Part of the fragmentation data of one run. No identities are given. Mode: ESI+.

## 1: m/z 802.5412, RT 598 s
(158.9634, 22%);(216.9028, 7%);(216.9220, 8%);(226.9090, 7%);(226.9513, 64%);(268.9715, 8%);(298.9748, 7%);(362.9272, 16%);(430.9124, 36%);(498.9000, 26%);(703.4124, 8%);(783.5441, 100%);(783.7935, 15%);(783.8745, 87%);(784.2121, 55%);(784.5399, 41%);(784.8887, 15%);(785.2227, 7%);(799.4859, 9%);(799.7021, 10%);(800.4516, 10%);(800.5424, 12%);(800.6154, 9%);(800.8864, 10%);(802.5407, 82%).

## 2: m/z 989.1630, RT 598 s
(87.0454, 3%);(155.9718, 2%);(177.1213, 2%);(188.9601, 2%);(200.9524, 2%);(226.9501, 20%);(238.9599, 3%);(362.9289, 3%);(430.9120, 2%);(447.9094, 3%);(457.1885, 2%);(498.8967, 2%);(566.8849, 2%);(727.0942, 2%);(778.5352, 2%);(831.7124, 2%);(854.8195, 2%);(956.6299, 2%);(959.6370, 6%);(960.1525, 3%);(961.1749, 3%);(965.6580, 5%);(966.1638, 6%);(966.6662, 4%);(967.1583, 2%);(981.3270, 2%);(982.5320, 2%);(984.6973, 2%);(986.1902, 9%);(986.6772, 8%);(986.8133, 2%);(987.1890, 6%);(987.6403, 2%);(989.1633, 100%).

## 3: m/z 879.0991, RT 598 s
(158.9625, 9%);(186.8855, 5%);(200.9504, 13%);(226.9495, 23%);(293.1948, 6%);(319.0537, 4%);(336.3749, 6%);(362.9285, 11%);(369.2671, 5%);(416.9948, 5%);(427.2837, 5%);(498.9133, 6%);(573.8400, 5%);(749.0256, 4%);(765.6281, 4%);(783.5258, 5%);(805.5469, 5%);(827.0858, 6%);(827.6061, 5%);(829.9363, 5%);(844.0529, 5%);(849.5681, 4%);(850.0848, 6%);(855.5881, 8%);(856.1013, 19%);(861.5703, 5%);(862.9041, 4%);(864.0963, 4%);(864.1721, 4%);(866.5244, 5%);(868.7242, 5%);(875.6060, 5%);(876.1132, 16%);(876.6835, 21%);(877.0715, 5%);(879.0972, 100%).

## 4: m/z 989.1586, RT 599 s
(158.9622, 4%);(200.1238, 2%);(226.9501, 11%);(227.9541, 2%);(272.9787, 2%);(299.1446, 2%);(313.1986, 2%);(325.9927, 2%);(362.9258, 2%);(430.9162, 4%);(447.9057, 3%);(498.8977, 2%);(583.8651, 2%);(651.8614, 2%);(768.5697, 2%);(788.7093, 2%);(843.8828, 2%);(850.0885, 2%);(902.3589, 2%);(937.6273, 2%);(943.1539, 2%);(955.6230, 2%);(959.6643, 2%);(960.1612, 2%);(965.6490, 5%);(966.1604, 9%);(966.6556, 5%);(967.1571, 3%);(985.6147, 2%);(985.7720, 2%);(986.1885, 8%);(986.6786, 11%);(987.1778, 6%);(987.2798, 2%);(989.1606, 100%).

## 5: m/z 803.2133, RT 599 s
(101.0517, 6%);(158.9614, 17%);(226.9516, 56%);(227.9577, 9%);(229.1525, 5%);(344.2315, 5%);(362.9254, 9%);(430.9108, 31%);(461.9690, 6%);(498.8929, 17%);(566.8820, 10%);(618.0682, 5%);(642.9283, 6%);(717.4889, 7%);(718.5498, 6%);(782.4262, 6%);(783.2497, 6%);(783.5391, 62%);(783.7142, 6%);(783.8698, 100%);(784.2086, 53%);(784.5423, 29%);(784.8784, 15%);(787.3141, 6%);(797.2812, 5%);(799.3377, 8%);(799.5886, 6%);(800.0193, 8%);(800.5456, 9%);(800.8819, 7%);(801.0400, 8%);(801.1876, 6%);(803.2184, 75%).

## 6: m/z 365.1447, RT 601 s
(90.9763, 70%);(158.9633, 57%);(159.9699, 8%);(162.9979, 12%);(193.0875, 6%);(200.1986, 5%);(226.9141, 7%);(226.9512, 100%);(227.9535, 5%);(228.9500, 8%);(240.2984, 4%);(243.0910, 4%);(244.2238, 5%);(363.1682, 6%);(363.2334, 11%).

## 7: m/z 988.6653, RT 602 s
(87.0452, 2%);(158.9635, 3%);(161.0199, 2%);(191.0373, 2%);(216.9230, 1%);(226.9528, 10%);(227.9558, 1%);(236.9941, 1%);(261.1773, 1%);(271.1514, 2%);(498.9035, 2%);(533.3459, 1%);(684.7967, 1%);(783.5389, 1%);(852.4856, 1%);(859.4313, 1%);(936.6385, 1%);(937.1479, 3%);(937.6097, 1%);(960.1281, 2%);(960.6423, 1%);(960.8621, 1%);(965.6543, 10%);(966.1578, 10%);(966.6559, 8%);(967.1616, 2%);(984.2261, 1%);(985.4123, 1%);(985.7578, 1%);(985.8342, 1%);(985.8979, 2%);(986.1721, 4%);(986.6844, 6%);(988.6625, 100%).

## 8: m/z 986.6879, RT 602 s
(87.0429, 30%);(158.9637, 31%);(226.9498, 89%);(270.9740, 17%);(284.9143, 19%);(294.9429, 14%);(337.1102, 19%);(362.9300, 26%);(363.9336, 14%);(430.9119, 14%);(457.2801, 15%);(589.3663, 16%);(643.9006, 19%);(719.8531, 16%);(829.3755, 18%);(903.0902, 14%);(908.1089, 14%);(909.3043, 13%);(911.7341, 17%);(936.6306, 17%);(937.6432, 21%);(941.5137, 13%);(943.6661, 16%);(965.6600, 100%);(966.1639, 53%);(966.6739, 54%);(967.1614, 39%);(967.6932, 27%);(983.1710, 16%);(984.6631, 15%);(986.6920, 31%).

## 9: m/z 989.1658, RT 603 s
(87.0420, 1%);(158.9590, 1%);(197.1163, 2%);(226.9523, 7%);(243.9425, 1%);(362.9187, 2%);(417.2463, 1%);(430.9089, 2%);(447.9038, 3%);(502.2974, 1%);(647.4050, 1%);(719.8610, 1%);(855.8348, 1%);(873.7981, 1%);(894.6303, 1%);(901.5907, 1%);(937.1525, 1%);(937.6199, 1%);(943.1412, 1%);(946.8527, 1%);(951.6773, 2%);(959.6342, 1%);(965.6684, 9%);(966.1618, 10%);(966.6470, 2%);(967.1636, 2%);(974.3999, 1%);(982.1961, 1%);(983.2268, 1%);(986.1644, 2%);(986.6079, 1%);(986.6754, 5%);(986.9860, 1%);(987.1166, 1%);(987.1947, 4%);(989.1668, 100%).

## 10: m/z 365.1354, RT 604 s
(90.9768, 12%);(129.9926, 1%);(158.9653, 14%);(159.9679, 1%);(226.9513, 18%);(227.9565, 1%);(243.0997, 2%);(266.0891, 1%);(319.0071, 1%);(363.2455, 2%);(365.1364, 100%).

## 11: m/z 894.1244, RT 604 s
(216.9240, 12%);(226.9520, 26%);(258.1739, 5%);(261.1319, 5%);(320.8669, 6%);(326.9798, 6%);(336.8113, 5%);(337.1088, 5%);(352.8503, 5%);(362.9258, 6%);(363.9457, 7%);(406.9678, 6%);(450.3636, 5%);(556.8636, 6%);(576.4986, 5%);(589.8765, 5%);(601.5326, 6%);(624.8506, 10%);(693.7441, 5%);(760.8199, 6%);(786.0449, 8%);(808.2803, 5%);(839.5424, 5%);(852.0881, 5%);(858.6041, 6%);(859.0785, 8%);(868.5324, 5%);(882.4291, 8%);(890.4974, 5%);(890.6063, 6%);(890.7490, 6%);(890.9897, 6%);(891.1512, 9%);(891.6531, 12%);(891.7957, 5%);(894.1215, 100%).

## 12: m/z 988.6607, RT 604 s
(87.0443, 7%);(158.9668, 2%);(161.0154, 1%);(226.9544, 9%);(246.9471, 2%);(362.9238, 2%);(413.3009, 2%);(420.2918, 1%);(430.9202, 3%);(494.1114, 1%);(506.6952, 2%);(509.3142, 2%);(525.0145, 1%);(589.3691, 2%);(651.3290, 2%);(719.8401, 1%);(826.9487, 1%);(923.9982, 1%);(936.6373, 3%);(952.8328, 2%);(960.1407, 1%);(965.6684, 7%);(966.1616, 13%);(966.2554, 3%);(966.6624, 6%);(968.1675, 2%);(985.1707, 2%);(985.7550, 2%);(986.2078, 8%);(986.7074, 8%);(988.6612, 100%).

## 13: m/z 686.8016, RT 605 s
(83.0868, 9%);(150.1296, 8%);(158.9670, 25%);(216.9146, 17%);(226.9526, 19%);(244.0389, 8%);(264.9271, 8%);(322.7119, 9%);(363.1812, 12%);(379.9200, 17%);(447.9163, 11%);(456.8451, 9%);(489.9345, 10%);(618.5845, 20%);(636.3348, 8%);(640.4147, 8%);(643.4644, 8%);(665.9580, 8%);(666.7776, 36%);(667.1248, 18%);(667.4518, 25%);(667.7776, 27%);(668.1104, 9%);(668.4749, 11%);(683.4592, 9%);(683.5549, 9%);(683.9519, 14%);(684.4855, 8%);(685.2499, 8%);(686.7923, 100%).

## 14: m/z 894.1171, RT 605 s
(87.0426, 10%);(158.9630, 7%);(200.9549, 5%);(218.0848, 6%);(226.9515, 48%);(234.1954, 5%);(313.1913, 5%);(322.2721, 7%);(352.8942, 17%);(369.0914, 5%);(420.8961, 6%);(444.8973, 9%);(456.8365, 6%);(460.9191, 5%);(465.2385, 8%);(467.3399, 7%);(471.1331, 6%);(557.4023, 6%);(589.8515, 6%);(618.9457, 8%);(618.9822, 8%);(626.8506, 6%);(660.8145, 6%);(728.8279, 7%);(783.8680, 5%);(803.5751, 6%);(823.5171, 5%);(826.5922, 7%);(828.8208, 6%);(859.4657, 5%);(890.6339, 6%);(891.1448, 8%);(891.6428, 5%);(891.6846, 7%);(892.3541, 5%);(894.1230, 100%).

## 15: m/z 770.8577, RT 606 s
(90.9772, 5%);(158.9633, 19%);(161.0133, 5%);(215.0591, 4%);(226.9187, 12%);(226.9522, 100%);(229.0392, 5%);(270.9796, 6%);(294.9362, 6%);(298.8735, 9%);(333.9250, 4%);(342.7275, 5%);(361.9220, 4%);(362.9267, 26%);(363.9261, 5%);(389.2536, 7%);(430.9130, 32%);(460.2003, 5%);(498.9049, 22%);(566.8869, 15%);(613.3423, 4%);(634.8725, 15%);(635.8797, 8%);(670.4642, 4%);(676.7864, 4%);(699.0493, 5%);(739.1254, 6%);(746.6511, 7%);(747.3751, 7%);(750.1854, 9%);(756.5334, 5%);(758.1836, 4%);(766.9185, 4%);(767.5196, 9%);(767.7783, 11%);(769.2407, 5%).

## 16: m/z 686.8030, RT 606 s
(87.0428, 10%);(158.9664, 24%);(184.8854, 6%);(200.9455, 7%);(216.9218, 7%);(228.9537, 8%);(253.1412, 6%);(341.2354, 6%);(536.4884, 7%);(544.3458, 7%);(569.6500, 9%);(666.7743, 8%);(667.0973, 6%);(667.3983, 7%);(667.4521, 33%);(667.7838, 19%);(668.1174, 10%);(668.4532, 9%);(670.2141, 8%);(683.4475, 19%);(683.5624, 7%);(683.9560, 11%);(684.9638, 11%);(685.2888, 7%);(686.8007, 100%).

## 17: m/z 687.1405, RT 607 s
(80.9492, 5%);(117.0921, 4%);(200.9465, 5%);(216.9264, 10%);(217.0758, 4%);(226.9483, 6%);(247.8274, 7%);(306.2043, 6%);(333.2043, 4%);(352.8976, 6%);(362.9240, 6%);(379.9187, 6%);(431.4608, 4%);(447.3007, 5%);(648.4059, 6%);(665.8115, 4%);(666.7429, 8%);(667.4689, 15%);(668.4644, 6%);(682.1490, 4%);(683.4410, 6%);(683.9486, 7%);(684.4442, 4%);(684.8554, 4%);(685.3580, 5%);(685.4355, 100%);(687.1415, 100%).

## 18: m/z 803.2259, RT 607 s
(90.9781, 7%);(101.0717, 5%);(136.1096, 4%);(158.9647, 23%);(226.9499, 69%);(227.9620, 4%);(298.9682, 6%);(362.9323, 17%);(430.9177, 24%);(488.3036, 4%);(498.8483, 4%);(498.9022, 18%);(566.8931, 14%);(736.6791, 6%);(783.5414, 28%);(783.8793, 31%);(784.2106, 17%);(784.5260, 10%);(784.5717, 5%);(784.8817, 6%);(786.8793, 5%);(799.5108, 4%);(800.0248, 5%);(800.3225, 8%);(800.5335, 10%);(801.0428, 5%);(801.3278, 6%);(801.5688, 9%);(803.2236, 100%).

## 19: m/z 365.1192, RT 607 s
(90.9775, 92%);(91.9810, 6%);(105.0132, 5%);(158.9640, 72%);(159.9665, 5%);(163.0031, 5%);(226.9516, 100%);(228.9575, 9%);(243.1054, 8%);(299.0674, 7%);(363.2112, 4%);(363.2540, 9%).

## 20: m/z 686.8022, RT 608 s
(81.0306, 6%);(158.9640, 6%);(203.1268, 4%);(226.9574, 8%);(247.1528, 4%);(313.2009, 3%);(456.1530, 4%);(498.9101, 4%);(510.2384, 4%);(512.6866, 5%);(611.2089, 4%);(634.1748, 4%);(662.0856, 4%);(667.4697, 6%);(668.1295, 5%);(668.4542, 6%);(683.4498, 9%);(683.9890, 3%);(684.4518, 8%);(684.7953, 4%);(685.0728, 6%);(685.3004, 4%);(686.8049, 100%).

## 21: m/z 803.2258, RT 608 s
(90.9771, 4%);(158.9634, 7%);(163.0042, 3%);(226.9533, 28%);(233.1815, 3%);(280.9992, 3%);(352.9111, 3%);(362.9256, 13%);(430.9153, 11%);(498.9017, 8%);(566.8884, 4%);(634.8750, 5%);(686.8088, 3%);(733.5834, 3%);(763.4788, 4%);(783.2178, 3%);(783.4850, 4%);(783.5390, 21%);(783.8825, 16%);(784.2124, 10%);(784.5428, 4%);(784.8812, 7%);(787.1965, 3%);(798.2160, 3%);(799.4946, 4%);(800.5391, 5%);(800.8922, 4%);(801.2097, 5%);(801.5157, 3%);(801.5880, 6%);(803.2230, 100%).

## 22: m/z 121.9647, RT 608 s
(120.9884, 4%);(121.9665, 81%);(122.0953, 100%).

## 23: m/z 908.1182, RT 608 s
(158.9621, 16%);(182.8905, 7%);(200.9536, 13%);(226.1127, 9%);(226.9509, 100%);(227.9528, 11%);(298.9682, 8%);(336.9263, 8%);(362.9260, 21%);(366.8934, 8%);(430.9074, 22%);(498.9025, 12%);(502.8556, 7%);(566.8923, 18%);(634.8247, 16%);(634.8776, 24%);(702.8623, 14%);(703.8603, 9%);(767.7690, 7%);(770.8567, 17%);(774.5631, 8%);(859.6697, 10%);(862.6263, 7%);(863.5776, 8%);(864.5652, 8%);(872.5784, 19%);(873.0905, 13%);(873.5692, 9%);(883.4460, 8%);(885.6165, 10%);(904.2746, 7%);(905.6321, 7%);(905.7010, 13%);(905.7676, 10%);(906.6032, 7%);(908.1219, 85%).

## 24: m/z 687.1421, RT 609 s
(185.7908, 3%);(226.9518, 12%);(250.1653, 3%);(331.2259, 3%);(352.8927, 3%);(362.9321, 6%);(447.9133, 3%);(588.3982, 3%);(652.7422, 3%);(653.7388, 3%);(666.7783, 4%);(667.1022, 3%);(667.4524, 9%);(667.7831, 4%);(679.5147, 4%);(683.4318, 4%);(683.4825, 3%);(684.2712, 3%);(684.4766, 7%);(684.9792, 3%);(685.1520, 4%);(685.3375, 3%);(685.3727, 6%);(685.4418, 68%);(687.1428, 100%).

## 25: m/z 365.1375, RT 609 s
(90.9776, 19%);(91.9813, 1%);(140.1212, 1%);(158.9409, 1%);(158.9649, 18%);(226.9532, 19%);(250.8811, 1%);(298.9706, 1%);(330.3460, 1%);(351.3134, 1%);(363.2341, 3%);(365.1383, 100%).

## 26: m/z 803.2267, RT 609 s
(87.0467, 4%);(158.9646, 10%);(226.9527, 39%);(265.9628, 4%);(294.9402, 9%);(362.9255, 12%);(430.9184, 18%);(498.8987, 10%);(566.8975, 8%);(634.8725, 5%);(736.6431, 4%);(750.1846, 4%);(783.1821, 4%);(783.5422, 8%);(783.8887, 7%);(784.2114, 7%);(787.2072, 6%);(799.5225, 4%);(799.6134, 4%);(800.5376, 6%);(800.6313, 6%);(800.8960, 5%);(800.9791, 4%);(801.2354, 10%);(801.5846, 9%);(801.7025, 5%);(803.2222, 100%).

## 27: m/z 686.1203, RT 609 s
(87.0452, 11%);(107.9699, 10%);(158.9612, 10%);(215.1420, 10%);(216.9004, 5%);(216.9260, 8%);(226.9507, 24%);(271.1534, 6%);(287.1801, 5%);(387.9473, 7%);(415.4034, 5%);(447.9369, 6%);(604.3307, 5%);(662.1193, 6%);(667.1123, 7%);(668.1527, 6%);(669.8140, 6%);(683.2506, 6%);(683.4443, 10%);(684.4553, 12%);(686.1227, 100%).

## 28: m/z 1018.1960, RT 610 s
(87.0481, 5%);(90.9773, 5%);(158.9625, 4%);(203.1279, 3%);(226.9527, 26%);(256.9629, 3%);(270.9782, 6%);(313.1984, 4%);(325.0486, 3%);(336.9284, 3%);(430.9241, 6%);(434.9612, 3%);(474.9492, 3%);(565.9637, 3%);(566.8934, 3%);(624.8531, 3%);(632.3647, 3%);(661.4666, 3%);(781.6222, 3%);(828.8148, 3%);(851.8901, 4%);(988.6584, 8%);(989.1692, 3%);(989.6568, 5%);(991.1971, 4%);(994.6712, 3%);(995.1866, 10%);(995.6907, 6%);(996.4167, 5%);(1014.7207, 4%);(1015.2064, 8%);(1015.7178, 7%);(1015.9377, 3%);(1016.0524, 3%);(1016.2269, 9%);(1018.1910, 100%).

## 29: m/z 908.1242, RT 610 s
(90.9771, 6%);(120.9894, 7%);(158.9645, 24%);(161.9642, 7%);(200.9542, 8%);(215.9931, 6%);(216.9235, 8%);(226.9536, 100%);(227.9582, 11%);(243.1352, 10%);(243.9281, 6%);(247.9686, 6%);(265.9669, 8%);(362.9265, 34%);(423.2690, 6%);(430.9111, 12%);(460.9797, 6%);(487.3334, 7%);(498.8986, 14%);(566.8866, 8%);(634.8765, 15%);(635.8979, 7%);(649.4753, 12%);(702.8539, 16%);(703.8857, 7%);(747.5185, 6%);(770.8521, 14%);(872.5959, 9%);(873.0713, 7%);(873.6211, 6%);(874.0986, 7%);(884.6296, 14%);(903.6428, 7%);(905.1427, 13%);(905.7200, 6%);(908.1277, 94%).

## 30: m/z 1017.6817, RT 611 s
(90.9778, 4%);(107.9707, 3%);(226.9500, 22%);(337.1060, 3%);(362.9239, 5%);(369.2044, 3%);(394.8908, 4%);(424.8943, 5%);(430.9169, 6%);(478.9773, 4%);(498.8954, 3%);(549.0213, 3%);(554.7806, 3%);(580.9152, 3%);(788.8934, 3%);(841.5826, 3%);(880.8301, 3%);(902.0716, 4%);(938.7920, 3%);(985.3150, 3%);(988.6505, 5%);(989.1600, 3%);(989.2232, 3%);(989.6967, 4%);(990.1459, 4%);(994.6833, 7%);(995.1812, 13%);(995.6881, 6%);(996.0444, 3%);(996.1849, 3%);(997.0223, 3%);(1014.7438, 4%);(1015.2099, 9%);(1015.7123, 8%);(1015.7889, 6%);(1017.6845, 100%).

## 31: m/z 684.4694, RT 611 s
(203.1242, 36%);(226.9503, 100%);(313.1909, 28%);(624.4319, 27%);(660.8196, 26%);(667.4613, 27%);(676.4371, 40%);(680.9679, 47%);(681.1320, 30%);(681.2244, 39%);(681.5126, 59%);(681.9031, 28%);(682.1897, 30%);(682.4532, 33%).

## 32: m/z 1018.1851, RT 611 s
(87.0457, 3%);(169.1222, 3%);(226.9505, 12%);(227.9539, 2%);(243.9464, 2%);(270.9765, 2%);(313.2002, 2%);(337.0999, 3%);(352.8970, 2%);(362.9213, 5%);(430.9072, 3%);(430.9407, 2%);(472.8961, 2%);(530.9874, 3%);(587.5493, 2%);(602.8834, 2%);(608.8753, 2%);(694.2611, 2%);(719.8373, 3%);(834.8599, 2%);(883.8792, 2%);(954.4259, 2%);(967.9112, 2%);(988.6813, 2%);(989.1695, 2%);(994.6631, 2%);(995.1760, 5%);(995.6708, 4%);(1005.9768, 2%);(1009.0180, 2%);(1014.7186, 3%);(1015.1664, 4%);(1015.7073, 8%);(1016.2009, 8%);(1016.5512, 2%);(1018.1832, 100%).

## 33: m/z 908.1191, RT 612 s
(158.9660, 27%);(226.9516, 100%);(245.0975, 9%);(264.9281, 7%);(312.9872, 8%);(362.9285, 27%);(366.1448, 8%);(430.2816, 6%);(430.9100, 21%);(456.8326, 6%);(488.4203, 6%);(488.8710, 7%);(498.8688, 9%);(498.9062, 13%);(514.7083, 6%);(524.3397, 6%);(554.3771, 6%);(566.8796, 7%);(567.9050, 7%);(589.5606, 7%);(634.8842, 25%);(657.0370, 6%);(702.8348, 6%);(702.8695, 6%);(770.8457, 8%);(864.5820, 10%);(867.2953, 8%);(872.6097, 9%);(873.0796, 5%);(884.6093, 13%);(885.6211, 6%);(900.8155, 7%);(903.5945, 10%);(904.1586, 10%);(905.6409, 7%);(908.1177, 94%).

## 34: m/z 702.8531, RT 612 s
(87.0430, 6%);(90.9776, 9%);(158.9622, 35%);(226.9507, 100%);(294.9398, 4%);(362.9244, 24%);(365.1366, 17%);(401.7538, 4%);(430.9109, 59%);(435.2178, 4%);(469.3100, 4%);(496.3383, 6%);(498.8362, 7%);(498.9008, 19%);(499.9030, 4%);(523.1220, 4%);(566.8894, 7%);(567.4342, 4%);(579.3644, 4%);(633.3835, 6%);(669.4274, 9%);(698.5842, 5%);(698.9590, 17%);(699.4825, 18%);(699.5607, 5%);(699.9519, 8%);(699.9827, 12%);(700.1077, 5%);(700.4950, 9%);(700.8653, 9%);(701.1340, 5%).

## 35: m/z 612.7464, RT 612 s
(158.9651, 25%);(167.0630, 16%);(173.0796, 13%);(185.0312, 13%);(200.9534, 32%);(201.9476, 12%);(226.9489, 41%);(243.9409, 21%);(270.9913, 15%);(275.0504, 13%);(283.2630, 20%);(305.0735, 14%);(307.3083, 13%);(336.0507, 16%);(337.1022, 15%);(338.1122, 19%);(350.2735, 16%);(377.1858, 14%);(379.9178, 15%);(407.2243, 17%);(457.2938, 14%);(475.0097, 13%);(475.1463, 14%);(477.0060, 14%);(527.0248, 17%);(566.9636, 15%);(573.2353, 15%);(588.3870, 32%);(593.4071, 16%);(601.4901, 13%);(609.4125, 61%);(609.7499, 17%);(612.7372, 100%).

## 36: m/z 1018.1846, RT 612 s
(87.0470, 1%);(158.9665, 2%);(200.9532, 1%);(203.1317, 2%);(226.9517, 10%);(241.1042, 2%);(268.9416, 1%);(337.1041, 3%);(362.9280, 1%);(379.9163, 2%);(404.9103, 1%);(405.9886, 2%);(430.9169, 2%);(476.9299, 1%);(482.7726, 1%);(498.8940, 2%);(566.8923, 2%);(641.8341, 2%);(702.8730, 4%);(744.8367, 1%);(855.8665, 1%);(965.6717, 1%);(989.1588, 1%);(994.6619, 6%);(995.1858, 4%);(995.6781, 3%);(997.0826, 1%);(1011.7370, 1%);(1014.6222, 1%);(1015.0930, 1%);(1015.2007, 7%);(1015.5514, 2%);(1015.7042, 8%);(1016.2026, 6%);(1016.6177, 2%);(1018.1849, 100%).

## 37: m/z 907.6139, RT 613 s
(90.9785, 11%);(158.9640, 24%);(226.9522, 100%);(230.9864, 9%);(294.9345, 19%);(317.8661, 7%);(362.8948, 7%);(362.9251, 36%);(363.9262, 11%);(364.2586, 6%);(414.8629, 6%);(430.9193, 38%);(487.5955, 6%);(498.9010, 21%);(566.9001, 7%);(634.8743, 20%);(702.8734, 16%);(770.8491, 11%);(838.8380, 6%);(853.8093, 7%);(860.5613, 7%);(863.5588, 6%);(872.5848, 11%);(872.8004, 6%);(874.5721, 8%);(884.6288, 8%);(885.1172, 6%);(885.6452, 8%);(886.6244, 8%);(893.9773, 6%);(903.1251, 9%);(903.5869, 6%);(904.6155, 17%);(904.7094, 10%);(905.1569, 7%);(907.6194, 78%).

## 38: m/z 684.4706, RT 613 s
(87.0486, 47%);(115.0769, 89%);(158.9626, 43%);(175.1292, 50%);(215.1428, 55%);(226.9480, 100%);(365.1369, 77%);(444.9152, 36%);(680.6824, 43%);(680.7216, 83%);(680.9618, 36%);(681.9069, 39%).

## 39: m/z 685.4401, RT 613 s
(81.0298, 4%);(87.0442, 8%);(90.9753, 6%);(117.0909, 5%);(203.1290, 7%);(216.9172, 4%);(226.9499, 10%);(229.1402, 4%);(241.1035, 4%);(243.9389, 4%);(257.1320, 6%);(305.8948, 4%);(362.9260, 7%);(363.9131, 6%);(643.4328, 4%);(666.3340, 4%);(671.1130, 8%);(681.6453, 4%);(683.4411, 12%);(685.4386, 100%).

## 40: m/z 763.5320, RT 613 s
(90.9772, 14%);(101.0719, 100%);(158.9635, 6%);(184.8926, 5%);(216.9253, 7%);(226.9502, 48%);(305.2507, 6%);(306.1649, 5%);(352.7990, 4%);(362.9289, 12%);(370.9126, 4%);(379.9200, 5%);(420.8943, 5%);(430.8983, 8%);(447.9037, 4%);(490.8632, 5%);(515.8140, 4%);(559.9274, 5%);(601.4775, 4%);(606.5635, 5%);(624.8303, 7%);(624.8632, 5%);(635.3909, 4%);(727.1368, 5%);(727.4791, 7%);(728.4651, 5%);(742.8885, 5%);(744.1736, 6%);(759.6620, 5%);(760.8467, 6%);(761.5736, 9%).

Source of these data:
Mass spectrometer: maXis
Sample: run type: blank
Title: Danone fermentation study
Repository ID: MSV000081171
